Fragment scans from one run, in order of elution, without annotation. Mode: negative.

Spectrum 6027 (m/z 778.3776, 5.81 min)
mz Int.
100.0385 25
115.0005 25
144.0586 50
154.0425 50
216.0525 25
227.1008 75
271.1348 50
331.1542 25
469.0836 75
488.1937 100
506.2077 75
553.9812 25
613.2375 50
630.2178 25

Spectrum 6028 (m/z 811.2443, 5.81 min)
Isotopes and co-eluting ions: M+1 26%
mz Int.
61.9847 3
111.0268 2
138.9717 2
164.0457 2
181.0303 2
211.0009 3
216.0463 2
305.0087 3
469.0806 100
506.2014 3
748.3888 3
749.3656 3
778.1544 3
778.3268 45

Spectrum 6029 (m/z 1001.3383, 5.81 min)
mz Int.
111.0149 7
207.0027 7
208.0697 7
211.0050 7
306.0477 7
311.0364 7
467.6542 7
469.0897 100
470.1069 17
471.4698 7
471.8117 7
811.1357 8
811.3279 8
1001.3421 25

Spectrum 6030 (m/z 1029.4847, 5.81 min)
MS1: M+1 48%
mz Int.
61.9869 29
122.9736 29
123.9949 29
161.0589 29
172.0646 29
196.0238 29
377.0863 29
469.0928 100
470.0916 29
512.2202 29
611.2069 33
896.0665 33
985.4192 33
1001.3554 33

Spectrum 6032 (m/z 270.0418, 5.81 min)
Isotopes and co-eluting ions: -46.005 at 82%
mz Int.
61.9901 12
78.9567 10
79.9601 59
80.9648 35
81.9643 10
82.0661 10
94.9821 10
105.0227 24
106.9774 12
108.9985 35
124.0073 24
136.0170 12
138.0222 98
182.0166 100

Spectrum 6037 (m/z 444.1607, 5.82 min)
mz Int.
59.0193 5
61.9901 58
71.0179 5
100.9852 5
130.0509 19
133.0148 5
150.0413 100
241.0005 5
283.0406 5
300.0392 5
362.1299 5
382.1595 5
382.2831 9
426.2523 9

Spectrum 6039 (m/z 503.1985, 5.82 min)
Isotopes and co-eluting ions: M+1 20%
mz Int.
61.9890 28
72.9926 3
74.0215 7
78.9605 3
87.0589 3
104.0342 3
113.0242 3
131.0449 17
161.0552 100
243.0271 7
246.9754 3
257.1488 7
440.2425 3
446.1060 14

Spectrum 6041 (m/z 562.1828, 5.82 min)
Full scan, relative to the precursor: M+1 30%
mz Int.
61.9901 100
78.9542 50
105.9754 50
123.9838 50
144.0365 50
161.0427 50
164.0419 100
179.0540 50
180.0520 50
219.0952 50
220.0552 50
285.0775 50
499.3222 100
517.1294 100

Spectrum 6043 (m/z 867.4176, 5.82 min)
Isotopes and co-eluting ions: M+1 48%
mz Int.
465.1590 11
577.2308 22
595.2365 68
737.3188 100
864.6940 16

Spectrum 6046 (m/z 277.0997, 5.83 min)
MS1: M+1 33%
mz Int.
46.9934 43
59.0139 100
61.9935 50
71.0119 43
72.9950 43
75.0138 43
87.0039 50
113.9974 50
128.0347 100
148.0461 50
167.0742 50
196.9593 100
233.0840 50
258.9118 50

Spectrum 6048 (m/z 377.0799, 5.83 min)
mz Int.
61.9912 100
72.9914 100
74.0203 50
86.0248 50
87.0104 50
124.0104 100
141.0651 50
143.0533 50
153.0671 50
160.0100 50
161.0480 50
171.0722 50
195.0587 100
254.0797 100

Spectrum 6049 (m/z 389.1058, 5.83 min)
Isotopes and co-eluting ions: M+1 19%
mz Int.
59.0160 16
61.9879 80
78.9630 48
96.9714 16
124.0120 16
138.9732 16
141.0167 16
150.0396 99
225.0172 80
243.0271 64
257.0497 64
282.0839 100
285.0420 48
297.0453 32

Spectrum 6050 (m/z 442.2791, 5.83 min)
mz Int.
100.9866 67
113.0272 67
161.0445 33
179.0540 67
202.0666 33
203.0666 33
221.0695 67
243.0227 33
257.1511 33
285.0088 33
313.1488 33
342.2312 33
370.2215 67
424.2440 100

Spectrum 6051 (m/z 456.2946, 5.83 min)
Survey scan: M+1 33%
mz Int.
61.9868 33
83.0506 33
85.9949 33
203.9908 33
274.1301 33
292.0144 33
339.2092 33
342.2390 67
353.2055 100
370.2404 33
393.1883 67
396.2959 33
438.2750 100
442.2409 67

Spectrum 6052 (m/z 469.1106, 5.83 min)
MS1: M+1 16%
mz Int.
41.9998 2
111.0192 100
211.0007 91
225.0278 1
305.0157 7
357.0561 2
426.0724 2

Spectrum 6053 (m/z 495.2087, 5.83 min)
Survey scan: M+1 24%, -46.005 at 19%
mz Int.
59.0160 27
89.0249 13
100.0370 27
101.0290 27
111.0163 54
119.0394 100
122.9751 13
124.0057 54
142.0499 27
152.9802 13
210.9987 67
220.0865 90
469.0862 54
469.3449 27

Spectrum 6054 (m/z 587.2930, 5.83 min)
mz Int.
74.0263 21
119.0348 25
161.0498 25
203.1307 25
203.9607 21
215.0227 21
219.0890 21
243.0555 25
245.1502 100
338.1308 25
341.1091 25
403.9983 21
408.0589 21
424.1630 25

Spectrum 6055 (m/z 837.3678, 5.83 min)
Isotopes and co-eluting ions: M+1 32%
mz Int.
164.9377 43
193.0717 43
195.0529 43
203.0326 43
203.1447 43
245.1392 50
249.0624 100
280.0954 43
341.0104 43
495.1545 50
587.2611 50
705.1322 50
777.2678 50
819.2639 50

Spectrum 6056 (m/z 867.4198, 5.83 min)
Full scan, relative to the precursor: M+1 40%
mz Int.
183.0780 25
227.1048 25
577.2206 25
595.2365 100
837.3588 25
864.6858 25

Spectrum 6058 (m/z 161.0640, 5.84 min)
mz Int.
42.0026 33
58.0334 29
59.0193 33
60.9950 100
65.0158 29
71.0167 33
72.0460 33
74.0288 33
74.9944 29
83.0250 33
99.0569 67
101.0629 67
104.0342 67
113.0347 33

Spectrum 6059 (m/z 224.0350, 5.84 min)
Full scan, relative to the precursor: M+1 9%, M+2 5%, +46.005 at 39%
mz Int.
59.0128 3
61.9890 3
62.9888 3
73.0010 3
79.9589 22
80.9673 3
93.0404 3
95.0245 3
98.0246 6
118.0449 6
119.0379 3
124.0058 100
181.0510 9
195.0725 3

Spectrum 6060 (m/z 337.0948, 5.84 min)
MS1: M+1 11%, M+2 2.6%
mz Int.
71.0131 6
75.0090 5
85.0293 10
89.0263 5
99.0108 5
111.0059 6
113.0287 5
113.9959 16
127.0033 6
129.0178 8
139.0080 5
157.0147 9
174.0147 100
277.0580 59

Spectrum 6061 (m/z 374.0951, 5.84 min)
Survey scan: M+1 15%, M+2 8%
mz Int.
61.9890 50
99.9232 25
113.9944 25
124.0073 50
171.0024 25
174.0221 25
181.0056 50
182.0090 50
206.0211 25
272.0609 25
277.0463 75
282.0226 25
314.0622 50
337.0722 100

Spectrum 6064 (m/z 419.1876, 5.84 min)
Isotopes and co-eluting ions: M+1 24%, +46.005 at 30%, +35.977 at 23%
mz Int.
61.9879 100
81.0217 20
87.0104 20
115.0064 40
126.0548 20
144.0669 20
145.0097 20
150.0603 20
155.0521 20
161.0499 20
167.0779 20
183.0723 40
240.0285 40
356.2149 60

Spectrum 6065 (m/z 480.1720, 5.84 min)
mz Int.
61.9879 15
71.0155 13
79.9551 13
85.0280 13
95.9790 13
138.0338 100
199.0654 15
259.0996 30
341.1039 15
393.1661 15
419.1075 15
436.1917 15
462.1483 15
480.1690 30

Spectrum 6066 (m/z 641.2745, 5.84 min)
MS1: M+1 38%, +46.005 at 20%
mz Int.
89.0276 7
99.0555 7
103.0090 7
113.0242 7
122.9751 8
220.0865 8
341.0961 8
438.1751 8
480.1505 8
522.1750 16
540.1954 100
559.2158 8
597.3368 16
623.2268 16

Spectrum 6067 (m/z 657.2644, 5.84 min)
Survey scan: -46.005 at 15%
mz Int.
61.9868 67
83.0109 29
102.0968 29
114.0139 29
124.0089 100
230.0155 33
290.1300 67
306.0794 33
317.0504 33
469.0650 33
533.2477 100
540.1823 67
577.2275 33
655.1328 33

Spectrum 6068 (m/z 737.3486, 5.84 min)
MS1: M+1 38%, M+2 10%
mz Int.
100.0398 21
175.0172 25
227.1048 25
306.0819 25
425.1651 25
447.1664 50
465.1591 100
597.2955 25
655.1723 50
657.2314 75
677.1627 100
677.4992 50
735.0236 25
735.7744 25

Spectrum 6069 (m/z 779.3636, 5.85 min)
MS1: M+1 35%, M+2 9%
mz Int.
183.0761 25
215.0928 25
227.1048 25
287.0670 25
305.0796 25
533.1991 78
551.2124 100
737.3190 61
776.8958 49

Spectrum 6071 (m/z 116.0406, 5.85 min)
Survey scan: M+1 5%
mz Int.
41.9998 100
59.0193 100

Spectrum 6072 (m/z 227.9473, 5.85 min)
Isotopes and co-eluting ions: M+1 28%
mz Int.
43.0012 43
52.0238 43
58.0035 43
60.0200 43
70.0313 43
74.0203 50
98.0205 50
99.9232 100
109.9483 50
111.9615 50
127.0872 50
128.0538 50
167.1396 50
183.9480 50

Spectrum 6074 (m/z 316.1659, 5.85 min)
mz Int.
59.0117 100
73.0466 43
83.0493 43
99.0416 43
101.0671 43
102.0528 50
107.0021 43
109.0205 43
110.0250 43
112.0373 43
140.0206 50
143.1155 100
238.1706 50
256.2370 100

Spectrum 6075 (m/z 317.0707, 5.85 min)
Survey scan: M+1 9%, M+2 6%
mz Int.
59.0161 4
71.0131 8
78.9892 8
79.9589 6
80.9635 50
87.0078 4
94.9821 10
122.9735 6
134.9783 6
148.9932 6
152.9854 22
164.9846 26
206.9925 10
225.0046 100

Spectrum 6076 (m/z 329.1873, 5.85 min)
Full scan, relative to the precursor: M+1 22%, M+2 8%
mz Int.
59.0139 67
69.0352 33
73.0322 33
98.0288 33
113.0347 33
114.0589 33
116.0774 33
131.0385 33
141.0201 33
145.0181 33
225.0067 67
229.1488 67
293.1491 67
317.0504 100

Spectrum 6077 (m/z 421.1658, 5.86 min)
mz Int.
59.0193 33
72.9938 100
94.9739 33
96.9631 67
100.0047 33
131.0336 33
133.0181 67
145.0131 33
154.0458 33
161.0481 33
195.0431 33
228.0992 67
234.0699 33
361.0478 67

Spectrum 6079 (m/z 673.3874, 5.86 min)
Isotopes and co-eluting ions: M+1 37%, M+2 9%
mz Int.
61.9890 5
71.0120 5
145.0638 5
223.1073 5
261.1212 5
272.1676 5
284.1293 5
311.1750 5
316.1477 5
329.1954 48
407.1539 5
451.2080 5
629.3285 100
655.3522 10

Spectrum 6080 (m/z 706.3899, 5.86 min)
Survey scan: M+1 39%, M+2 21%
mz Int.
61.9935 13
115.9972 11
118.0525 11
145.0638 11
146.0727 11
182.0659 11
202.0107 13
329.2081 13
452.1966 13
629.3285 51
646.2784 13
673.3503 100
688.3070 13
704.1326 13

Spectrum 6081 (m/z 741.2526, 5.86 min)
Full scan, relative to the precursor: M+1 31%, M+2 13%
mz Int.
69.0317 29
145.0249 33
163.0571 29
271.0189 29
273.1259 29
288.0608 29
322.1629 29
323.0943 29
328.0134 29
364.9219 29
388.9504 29
681.0630 33
706.3718 100
738.8920 67

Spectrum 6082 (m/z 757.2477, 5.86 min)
mz Int.
61.9912 8
96.9618 8
128.0332 8
179.0522 8
186.0448 8
202.0107 8
231.0738 8
287.0004 8
309.0690 8
314.1120 8
340.0562 8
738.8347 10
738.9684 10
741.2163 100

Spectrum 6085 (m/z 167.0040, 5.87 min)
mz Int.
42.0008 50
57.0400 43
58.0334 43
59.9851 43
60.9929 43
68.9990 100
72.9950 43
74.0276 43
76.9714 50
82.9814 50
100.0398 50
120.9405 50
122.9985 50
127.0508 100

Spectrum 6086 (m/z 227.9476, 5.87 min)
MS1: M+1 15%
mz Int.
41.9989 50
44.0152 43
59.0182 50
60.0156 43
74.0203 50
82.0305 50
83.9314 50
85.0306 50
98.0678 50
99.0066 50
99.9260 100
111.9556 50
114.0590 50
127.0904 50

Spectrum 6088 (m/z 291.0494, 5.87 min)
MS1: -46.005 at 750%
mz Int.
41.9998 4
45.9911 3
72.9926 4
74.0239 4
84.0461 4
94.0272 4
101.0219 4
109.0396 11
122.9782 4
125.0361 7
127.0476 34
128.0396 11
145.0621 100
170.9841 4

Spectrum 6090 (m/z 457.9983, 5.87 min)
mz Int.
59.0117 43
61.9846 50
83.9302 43
94.0299 100
124.0058 50
145.0164 50
192.0460 50
224.0024 100
267.0015 50
267.9783 50
284.0227 100
296.9727 50
318.9500 50
413.9936 50

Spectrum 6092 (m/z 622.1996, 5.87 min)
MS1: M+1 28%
mz Int.
80.9623 86
86.0223 86
128.0332 86
155.0014 86
164.0383 100
174.0443 86
175.0209 86
189.0567 86
208.1141 86
216.9953 86
227.0667 86
229.0489 86
339.1912 100
457.9435 100

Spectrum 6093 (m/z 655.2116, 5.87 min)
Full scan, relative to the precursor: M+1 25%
mz Int.
45.9902 43
78.9243 43
98.0246 43
124.0089 100
124.9732 43
141.0167 43
145.0605 43
218.0046 43
222.0569 43
225.0047 43
595.4047 50
622.1503 50
637.2431 50
653.1165 100

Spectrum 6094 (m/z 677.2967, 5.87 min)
mz Int.
145.0638 52
161.0445 13
267.9875 11
277.0978 13
290.1779 11
291.1027 11
337.1187 11
369.1435 13
411.1535 39
425.1796 13
471.1736 13
509.0125 11
517.2126 11
655.1832 100

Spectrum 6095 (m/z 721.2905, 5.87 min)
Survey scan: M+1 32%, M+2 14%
mz Int.
45.9959 7
61.9879 100
94.0326 7
124.0120 8
126.0043 7
127.0492 7
145.0689 7
163.0678 7
496.9919 8
579.0657 8
601.1071 8
611.3245 8
640.2265 8
677.2140 8

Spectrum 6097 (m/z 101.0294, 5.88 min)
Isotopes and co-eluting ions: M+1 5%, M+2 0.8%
mz Int.
55.0173 50
56.9997 43
59.0150 43
60.9951 100
84.9555 43

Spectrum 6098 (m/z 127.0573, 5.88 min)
mz Int.
41.9999 100
85.0281 43

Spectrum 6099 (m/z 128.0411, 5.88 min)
mz Int.
42.0017 100

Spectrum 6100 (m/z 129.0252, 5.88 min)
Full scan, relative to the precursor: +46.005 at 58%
mz Int.
83.0480 100
85.0307 100

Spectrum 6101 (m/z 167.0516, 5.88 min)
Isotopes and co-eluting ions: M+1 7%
mz Int.
41.0139 43
41.9999 100
60.9929 43
65.0385 43
68.9932 100
70.0289 43
72.0078 43
76.9715 50
78.0379 43
82.9750 50
91.0183 43
95.0136 43
100.0427 50
148.9709 50

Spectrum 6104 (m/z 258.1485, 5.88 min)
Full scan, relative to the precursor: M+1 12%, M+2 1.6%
mz Int.
42.0008 2
81.0344 12
82.0674 2
83.0506 100
84.0538 2
100.0764 3
112.0760 8
126.0548 2
127.0397 5
130.0863 30
131.0996 2
170.1527 8
196.1378 2
240.1331 2

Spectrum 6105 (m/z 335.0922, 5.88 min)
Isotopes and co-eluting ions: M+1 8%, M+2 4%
mz Int.
61.9902 1
62.9621 1
78.9593 79
83.0506 2
85.0320 1
89.0250 1
96.9687 7
100.0384 1
119.0195 1
130.0879 2
152.9959 47
170.1527 1
171.0080 100
243.0294 80

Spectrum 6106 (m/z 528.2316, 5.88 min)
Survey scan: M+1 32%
mz Int.
61.9891 66
101.0205 26
128.0380 26
142.0533 26
145.0588 100
153.0011 40
161.0428 26
171.0080 73
179.0560 40
220.0761 26
243.0316 66
262.0851 26
263.0733 26
335.0783 26

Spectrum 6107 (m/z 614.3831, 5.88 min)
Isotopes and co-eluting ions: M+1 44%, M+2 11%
mz Int.
143.0332 33
145.0639 100
161.8946 33
261.1031 33
306.0844 33
446.0943 33
450.0060 33
468.3228 33
469.3269 67
493.9984 33
528.3170 33
536.1693 33
554.2322 67
584.3397 100

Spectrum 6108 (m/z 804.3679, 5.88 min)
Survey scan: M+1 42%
mz Int.
101.0234 13
119.0318 13
130.0526 13
145.0114 52
163.0589 26
265.0921 26
325.1133 100
494.2045 26
554.2091 65
584.3430 26
596.2109 26
640.2408 52
658.2588 39
804.3694 52

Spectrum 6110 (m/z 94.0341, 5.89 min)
mz Int.
52.0217 86
68.0162 86
76.9690 86
94.0313 100

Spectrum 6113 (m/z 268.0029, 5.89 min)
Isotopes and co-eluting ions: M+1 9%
mz Int.
61.9935 20
66.0374 17
76.9690 17
82.0292 17
84.0499 17
92.0495 17
93.0472 17
94.0326 100
94.9260 17
106.9832 20
113.0676 17
114.0620 17
120.9761 17
124.0058 20

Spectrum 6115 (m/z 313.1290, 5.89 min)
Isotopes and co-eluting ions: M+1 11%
mz Int.
59.0150 2
83.0493 6
84.0255 2
85.0307 2
91.0223 6
101.0290 4
109.0411 14
116.0714 2
124.0058 2
125.0424 2
127.0524 18
128.0332 6
145.0622 100
253.2092 4

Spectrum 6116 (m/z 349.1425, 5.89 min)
mz Int.
61.9868 50
73.0394 25
79.9627 21
80.9686 21
84.0448 21
87.0105 100
96.9576 21
98.0622 21
100.0413 21
127.0397 25
145.0656 25
167.0434 25
170.0464 25
207.0350 25

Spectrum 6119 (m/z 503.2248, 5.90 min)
mz Int.
61.9924 100
72.9938 50
100.0469 25
112.0403 50
124.0074 25
126.0501 25
131.0449 50
145.0672 25
154.0493 100
156.0249 25
161.0374 25
335.0526 50
374.0793 50
440.3016 50

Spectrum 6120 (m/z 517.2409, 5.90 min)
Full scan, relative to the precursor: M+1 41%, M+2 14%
mz Int.
61.9902 75
63.9910 25
72.9938 25
112.0359 25
124.0089 75
139.0942 25
144.0737 25
145.0622 25
165.9844 25
183.0837 50
185.0609 25
209.0660 25
227.0625 100
235.0686 25

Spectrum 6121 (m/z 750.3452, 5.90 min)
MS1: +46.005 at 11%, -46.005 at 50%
mz Int.
61.9902 50
87.0262 43
115.0049 43
118.0464 43
123.9823 43
152.0223 43
178.0588 43
189.0451 100
194.9038 43
478.1542 50
488.1686 50
517.2031 50
634.3411 50
690.3881 50

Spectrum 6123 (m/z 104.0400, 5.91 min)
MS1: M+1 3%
mz Int.
40.0210 33
56.0193 29
72.0054 67
73.0154 29
74.0251 100

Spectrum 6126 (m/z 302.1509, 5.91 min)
mz Int.
59.0139 33
61.9901 100
79.9576 33
82.9622 67
86.0248 33
88.0477 33
94.0326 33
112.0492 33
124.0057 67
145.0604 33
151.0845 33
152.0725 33
169.0947 67
267.0886 67

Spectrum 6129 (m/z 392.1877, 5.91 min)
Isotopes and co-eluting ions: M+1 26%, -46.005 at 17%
mz Int.
61.9879 25
83.0493 25
87.0078 100
100.0468 25
104.0313 25
118.0601 25
124.0042 25
129.0656 50
130.0878 25
140.0388 25
145.0604 25
155.0783 50
159.0798 100
229.0871 25

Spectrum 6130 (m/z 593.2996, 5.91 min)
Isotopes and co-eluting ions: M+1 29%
mz Int.
61.9879 7
87.0078 18
100.0384 4
115.0064 4
133.0472 4
140.9866 7
144.0686 4
150.0568 4
168.0638 7
173.0926 11
203.1006 100
244.0907 14
389.1553 54
531.2601 7

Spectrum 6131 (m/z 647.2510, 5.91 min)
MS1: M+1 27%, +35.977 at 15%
mz Int.
89.0223 25
101.0247 25
113.0197 25
145.0655 75
161.0516 75
179.0558 75
195.0450 50
203.1046 50
263.0709 25
281.0864 100
325.0320 25
341.1038 75
381.1409 50
593.2358 50

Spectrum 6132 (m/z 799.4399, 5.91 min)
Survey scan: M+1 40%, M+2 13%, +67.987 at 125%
mz Int.
116.9344 43
125.0061 43
145.0621 50
256.2166 43
281.0911 50
423.1967 50
451.2019 50
647.2288 50
693.3374 100
711.3140 50
737.3187 50
755.3663 100
781.3044 50
781.4262 50

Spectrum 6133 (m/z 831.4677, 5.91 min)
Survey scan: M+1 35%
mz Int.
443.2314 21
472.0186 11
743.3678 11
787.3969 100
799.3906 21
828.8164 11

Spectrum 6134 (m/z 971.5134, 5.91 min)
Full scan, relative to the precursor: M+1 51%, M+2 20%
mz Int.
187.0678 4
227.0603 4
263.0435 4
273.0677 4
281.1594 4
286.1890 4
298.1313 4
313.0965 4
422.1133 4
443.2373 5
743.3065 5
787.3890 5
831.4280 100
968.4152 5

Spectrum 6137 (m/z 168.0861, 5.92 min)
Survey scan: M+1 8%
mz Int.
44.0143 86
60.9785 86
72.0101 86
80.9673 86
107.0645 100

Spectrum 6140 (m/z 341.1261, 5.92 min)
mz Int.
59.0203 50
61.9923 50
73.0249 50
75.0089 50
83.0569 50
85.0293 50
87.0077 100
89.0302 50
99.0135 50
101.0204 50
113.0226 100
124.0057 100
152.0585 100
166.0204 100

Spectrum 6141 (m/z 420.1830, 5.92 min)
mz Int.
61.9868 20
71.0131 20
72.9961 20
104.0413 40
113.0435 20
115.0078 40
126.0484 20
128.0331 20
154.0474 40
193.0384 20
301.0988 40
346.0319 40
357.1939 100
402.1697 40

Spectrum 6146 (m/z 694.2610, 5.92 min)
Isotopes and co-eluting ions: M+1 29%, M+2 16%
mz Int.
61.9879 100
115.0033 43
145.0535 50
154.0439 43
166.0204 43
169.1604 43
175.0579 43
193.0403 43
235.0339 100
451.1449 50
634.2908 50
676.1021 50
679.2408 50
679.3508 50

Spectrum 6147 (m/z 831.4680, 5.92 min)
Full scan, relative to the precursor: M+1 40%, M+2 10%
mz Int.
443.2312 42
694.2366 10
725.3661 10
743.3789 19
769.3616 10
787.3926 100
813.3772 10
828.8201 10

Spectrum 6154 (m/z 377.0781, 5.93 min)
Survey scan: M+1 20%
mz Int.
61.9901 67
97.0309 33
98.0232 67
100.0411 33
106.0042 33
113.0331 33
120.0226 33
124.0119 67
131.0480 33
149.0394 67
180.0783 67
224.0695 100
255.1424 100
256.0433 67

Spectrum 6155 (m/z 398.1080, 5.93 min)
mz Int.
61.9890 50
74.0287 25
79.9525 25
96.9575 100
124.0072 25
195.0586 25
223.0357 25
236.0951 25
244.0928 25
272.0584 25
293.0357 50
318.1295 75
354.0985 25
380.0578 50

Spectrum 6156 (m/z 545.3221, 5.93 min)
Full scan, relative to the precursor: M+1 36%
mz Int.
61.9890 15
87.0458 8
113.0211 8
145.0468 8
202.0804 8
217.0758 8
258.1818 8
259.1242 8
288.1202 8
304.1081 8
381.0475 8
399.1571 8
485.2661 30
515.2836 100

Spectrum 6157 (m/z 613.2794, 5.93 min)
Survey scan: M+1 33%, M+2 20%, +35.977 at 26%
mz Int.
113.0226 26
127.0427 9
145.0518 18
161.0533 9
187.0754 18
230.1112 18
261.1096 100
305.1382 44
355.2206 18
407.1649 18
451.1897 9
515.2740 18
545.2957 18
569.3232 18

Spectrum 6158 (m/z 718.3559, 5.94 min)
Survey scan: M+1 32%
mz Int.
127.0285 20
145.0535 20
261.1074 60
265.1490 20
295.0865 20
305.1358 40
321.1142 20
338.1461 20
339.1650 40
407.1706 60
451.1837 60
492.2191 100
613.2573 40
716.0966 60

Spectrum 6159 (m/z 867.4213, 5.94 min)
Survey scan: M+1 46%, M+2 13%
mz Int.
100.0397 4
146.0522 4
161.0462 4
189.0159 4
271.1320 4
274.0648 4
281.1239 4
285.0465 4
451.1867 5
492.2378 5
577.1830 5
595.2361 15
718.3171 100
864.6521 10

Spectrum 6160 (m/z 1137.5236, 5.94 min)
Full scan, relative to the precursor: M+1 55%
mz Int.
127.0618 6
626.3173 6
652.3583 6
720.1110 6
738.3375 6
741.1009 6
784.9417 6
786.0918 6
828.1162 6
845.3109 6
856.0290 6
864.3835 6
867.3650 100
1133.9423 14

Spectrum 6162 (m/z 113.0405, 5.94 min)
mz Int.
41.9989 100
68.9978 100
79.9588 100

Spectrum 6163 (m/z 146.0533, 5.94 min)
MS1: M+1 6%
mz Int.
40.0228 2
41.0058 2
42.0007 5
43.0011 2
57.0336 2
58.0034 2
59.0171 2
61.0180 2
61.9890 2
66.0350 38
74.0239 100
82.0317 2
86.0235 2
115.0078 2

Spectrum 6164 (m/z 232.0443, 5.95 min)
mz Int.
42.0007 29
59.0192 29
66.0339 29
71.0131 100
72.0125 33
74.0275 67
75.0308 29
78.9167 29
105.0399 33
107.0660 33
113.0256 100
117.0058 67
151.0499 67
168.0837 67

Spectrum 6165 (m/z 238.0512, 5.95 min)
mz Int.
40.0192 43
61.9945 43
71.0131 43
75.0138 43
83.0108 43
88.0398 43
93.9753 43
96.0189 43
98.0357 43
99.9259 43
113.0241 50
124.0057 100
151.0534 50
219.8445 50

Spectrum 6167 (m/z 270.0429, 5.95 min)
mz Int.
61.9879 17
78.9604 20
79.9576 40
80.9685 20
105.0241 40
106.9831 20
108.9925 40
112.0372 40
124.0072 40
136.0120 60
138.0238 60
156.1335 20
182.0108 100
226.1019 20

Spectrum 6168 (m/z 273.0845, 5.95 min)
mz Int.
42.0035 20
59.0171 100
71.0119 20
74.0275 60
104.0370 60
110.0440 20
116.0380 20
116.9313 20
125.0721 20
128.0362 40
130.0925 20
143.0750 20
146.0488 80
193.1458 20

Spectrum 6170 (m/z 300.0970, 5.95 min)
mz Int.
42.0035 33
59.0128 67
61.9912 33
74.0263 67
102.0556 33
104.0327 33
113.0331 100
114.0213 33
125.0595 33
127.0507 67
130.0541 33
131.0480 100
146.0437 100
171.0923 33

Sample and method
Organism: Haliotis discus hannai
Mass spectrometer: ABI Sciex 5600 TripleTOF
Method: negative ion mode, HILIC
Treatment: 31 °C acute heat for 3 hours
Acclimation: 30 °C for 62 days
Material: hepatopancreas
Sample: chromatography: HILIC; Acquity UPLC BEH Amide (100 x 2.1mm, 1.7µm); heat exposure: group H exposure to 31°C for 3hours
Project: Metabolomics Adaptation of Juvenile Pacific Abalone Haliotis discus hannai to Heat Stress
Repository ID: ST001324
